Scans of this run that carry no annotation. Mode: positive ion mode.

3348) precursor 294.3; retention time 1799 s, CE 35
173.1 2
249.1 100
250.1 9

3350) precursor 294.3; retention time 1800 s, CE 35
173.1 3
249.1 100
250.2 11

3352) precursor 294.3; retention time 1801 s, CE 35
173.1 2
249.0 100
250.1 8

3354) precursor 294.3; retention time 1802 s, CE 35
173.0 3
249.1 100
250.1 11

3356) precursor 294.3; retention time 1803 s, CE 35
173.0 2
249.0 100
250.0 11

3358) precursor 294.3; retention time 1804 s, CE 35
172.9 2
249.0 100
250.0 9

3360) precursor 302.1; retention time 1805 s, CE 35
116.0 5
134.1 81
135.0 3
256.1 12
257.2 3
284.1 100
285.2 16

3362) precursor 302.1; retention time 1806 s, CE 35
116.1 6
134.0 86
135.1 4
141.2 2
256.2 12
284.0 100
285.1 17

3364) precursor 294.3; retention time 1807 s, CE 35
173.1 2
249.0 100
250.0 10

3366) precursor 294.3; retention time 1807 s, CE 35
173.2 2
249.1 100
250.2 9

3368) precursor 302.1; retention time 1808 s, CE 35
115.9 6
134.0 79
135.1 3
141.1 3
256.1 12
284.1 100
285.1 15

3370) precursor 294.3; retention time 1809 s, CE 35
173.1 2
249.1 100
250.0 9

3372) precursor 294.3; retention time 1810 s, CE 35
173.1 3
249.1 100
250.1 10

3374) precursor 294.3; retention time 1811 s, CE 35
173.0 2
249.0 100
250.1 12

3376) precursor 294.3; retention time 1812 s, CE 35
173.2 3
249.1 100
250.1 13

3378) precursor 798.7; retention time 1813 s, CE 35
715.4 100
738.1 45
750.2 54
752.2 42
753.8 26
761.7 32
778.7 27
779.5 28
780.4 28
785.9 27

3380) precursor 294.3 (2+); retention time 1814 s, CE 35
173.1 3
249.1 100
250.1 8

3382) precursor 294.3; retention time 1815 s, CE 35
249.0 100
250.1 11

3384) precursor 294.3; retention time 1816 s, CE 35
173.1 3
249.0 100
250.1 10

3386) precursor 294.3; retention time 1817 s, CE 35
173.1 2
249.1 100
250.0 9

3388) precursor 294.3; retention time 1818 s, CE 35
173.1 3
249.0 100
250.0 10

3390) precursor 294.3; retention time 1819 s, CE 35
173.1 2
249.0 100
250.2 10

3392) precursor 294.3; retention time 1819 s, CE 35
172.9 2
249.0 100
250.1 10

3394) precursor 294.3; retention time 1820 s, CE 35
173.0 2
249.0 100
250.2 10

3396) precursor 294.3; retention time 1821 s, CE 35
173.0 2
249.1 100
250.2 9

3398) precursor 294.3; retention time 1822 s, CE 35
173.0 3
249.1 100
250.2 8

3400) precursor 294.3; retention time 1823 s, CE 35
173.1 2
249.1 100
250.2 8

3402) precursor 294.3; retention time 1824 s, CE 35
249.1 100
250.1 12

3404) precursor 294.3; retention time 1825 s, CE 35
249.1 100
250.2 8

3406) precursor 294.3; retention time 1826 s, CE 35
173.0 2
249.0 100
250.1 10

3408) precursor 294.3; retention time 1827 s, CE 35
249.1 100
250.1 10

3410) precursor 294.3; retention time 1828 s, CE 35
173.0 3
249.0 100
250.0 12

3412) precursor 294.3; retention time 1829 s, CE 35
173.1 3
249.1 100
250.0 9

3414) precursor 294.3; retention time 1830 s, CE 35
173.1 3
249.1 100
250.2 10

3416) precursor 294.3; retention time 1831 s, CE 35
173.1 2
249.1 100
250.1 9

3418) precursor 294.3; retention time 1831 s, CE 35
173.1 2
249.0 100
250.2 8

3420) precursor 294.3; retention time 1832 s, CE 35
173.2 2
249.1 100
250.2 10

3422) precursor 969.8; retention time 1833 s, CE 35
785.9 43
871.9 37
875.5 63
894.2 95
907.7 51
910.9 38
912.3 38
939.0 41
940.6 45
949.4 100

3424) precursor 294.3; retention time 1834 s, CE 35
173.0 3
249.0 100
250.1 9

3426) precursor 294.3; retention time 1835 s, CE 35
173.1 2
249.1 100
250.2 10

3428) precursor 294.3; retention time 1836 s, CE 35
173.0 3
249.0 100
250.0 12

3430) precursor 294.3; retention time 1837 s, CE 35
249.0 100
250.1 12

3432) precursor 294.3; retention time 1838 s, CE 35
249.0 100
250.0 9

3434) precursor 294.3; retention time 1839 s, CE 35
173.0 3
249.1 100
250.1 9

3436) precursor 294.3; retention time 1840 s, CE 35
173.1 2
249.1 100
250.1 10

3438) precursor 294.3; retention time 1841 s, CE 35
173.1 3
249.1 100
250.2 8

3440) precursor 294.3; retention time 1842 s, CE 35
173.0 2
249.1 100
250.0 10

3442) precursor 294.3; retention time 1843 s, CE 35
249.0 100
250.0 13

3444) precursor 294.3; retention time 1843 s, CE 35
173.1 2
249.0 100
250.0 11

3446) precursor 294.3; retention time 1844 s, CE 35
173.1 3
249.1 100
250.1 11

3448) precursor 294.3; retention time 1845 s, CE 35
173.0 3
249.0 100
250.0 8

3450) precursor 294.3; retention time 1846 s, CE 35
173.2 2
249.0 100
250.1 11

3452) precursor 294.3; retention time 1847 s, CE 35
249.1 100
250.1 9

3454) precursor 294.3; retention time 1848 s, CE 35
173.1 3
249.1 100
250.2 8

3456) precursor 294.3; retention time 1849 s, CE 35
249.0 100
250.1 8

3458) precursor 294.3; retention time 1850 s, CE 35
173.1 3
249.1 100
250.1 11

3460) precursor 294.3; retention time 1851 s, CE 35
173.1 2
249.0 100
250.1 9

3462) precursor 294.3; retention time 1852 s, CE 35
249.0 100
250.0 11

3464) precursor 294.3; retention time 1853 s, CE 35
173.0 3
249.1 100
250.0 9

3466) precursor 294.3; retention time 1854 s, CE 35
173.0 2
249.0 100
250.0 10

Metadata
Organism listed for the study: Arabidopsis thaliana
Acquired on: LTQ-FT (Thermo Fisher Scientific)
Run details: tissue: culture cell; ecotype: T87; organism: Arabidopsis thaliana
Dataset: Arabidopsis thaliana T87 culture cell metabolite analysis
